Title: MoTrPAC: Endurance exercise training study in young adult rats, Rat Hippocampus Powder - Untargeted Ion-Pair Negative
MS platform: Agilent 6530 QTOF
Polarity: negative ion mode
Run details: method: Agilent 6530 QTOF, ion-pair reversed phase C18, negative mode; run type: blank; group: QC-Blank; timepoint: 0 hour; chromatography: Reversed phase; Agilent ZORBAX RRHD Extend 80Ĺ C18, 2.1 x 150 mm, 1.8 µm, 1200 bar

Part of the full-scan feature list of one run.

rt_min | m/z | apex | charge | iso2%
16.02 | 582.378 | 6.0e3 | 1 | -
16.02 | 305.023 | 2.6e3 | - | -
16.04 | 996.741 | 9.5e3 | - | -
16.04 | 840.285 | 2.3e3 | 1 | -
16.05 | 419.239 | 9.9e3 | 1 | -
16.05 | 589.194 | 2.3e3 | - | -
16.07 | 255.233 | 9.7e4 | 1 | 2
16.07 | 337.236 | 2.2e4 | 1 | -
16.07 | 340.211 | 2.1e4 | 1 | -
16.07 | 533.456 | 1.4e4 | 1 | -
16.07 | 511.473 | 1.0e4 | 1 | -
16.07 | 422.214 | 8.5e3 | 1 | -
16.07 | 504.217 | 5.5e3 | 1 | -
16.07 | 615.458 | 5.2e3 | 1 | -
16.07 | 425.188 | 4.9e3 | - | -
16.07 | 618.433 | 3.5e3 | - | -
16.07 | 585.529 | 3.3e3 | 1 | -
16.09 | 501.243 | 3.9e3 | 1 | -
16.09 | 507.191 | 3.4e3 | - | -
16.09 | 586.220 | 2.2e3 | - | -
16.19 | 364.253 | 2.3e3 | - | -
16.20 | 281.249 | 1.8e4 | 1 | -
16.20 | 363.252 | 5.3e3 | - | -
16.20 | 366.226 | 5.3e3 | 1 | -
16.22 | 141.017 | 2.9e3 | - | -
16.22 | 448.229 | 2.7e3 | - | -
16.22 | 445.255 | 2.2e3 | 1 | -
16.37 | 492.319 | 2.1e3 | 1 | -
16.44 | 470.262 | 7.9e3 | 1 | 13
16.45 | 467.287 | 2.4e3 | - | -
16.52 | 978.594 | 3.3e4 | 1 | 20
16.52 | 915.599 | 2.4e4 | 1 | 20
16.74 | 417.323 | 2.9e3 | 1 | -
16.79 | 544.280 | 2.9e3 | 1 | -
17.04 | 283.264 | 9.5e4 | 1 | 3
17.04 | 368.241 | 2.0e4 | 1 | -
17.04 | 589.517 | 1.3e4 | 1 | 13
17.04 | 447.270 | 9.8e3 | 1 | -
17.04 | 450.244 | 9.4e3 | 1 | -
17.04 | 985.829 | 3.4e3 | 1 | 25
17.04 | 535.222 | 2.8e3 | - | -
17.04 | 614.250 | 2.1e3 | - | -
17.05 | 365.267 | 2.3e4 | 1 | 4
17.05 | 567.535 | 8.4e3 | 1 | 13
17.05 | 671.520 | 4.2e3 | 1 | -
17.05 | 453.220 | 4.1e3 | 1 | -
17.05 | 951.895 | 3.8e3 | 1 | 43
17.05 | 674.495 | 3.1e3 | 1 | -
17.05 | 529.273 | 3.0e3 | 1 | -
17.05 | 617.228 | 2.3e3 | - | -
17.07 | 532.247 | 4.0e3 | 1 | -
17.24 | 409.312 | 4.9e3 | 1 | -
17.35 | 826.787 | 8.8e3 | - | -
17.37 | 124.984 | 3.2e4 | - | -
17.37 | 810.600 | 1.8e4 | - | -
17.39 | 61.989 | 1.3e5 | - | -
17.42 | 761.581 | 3.2e4 | - | -
17.42 | 146.966 | 2.0e4 | - | -
17.45 | 808.598 | 5.0e4 | - | -
17.47 | 764.556 | 4.9e4 | - | -
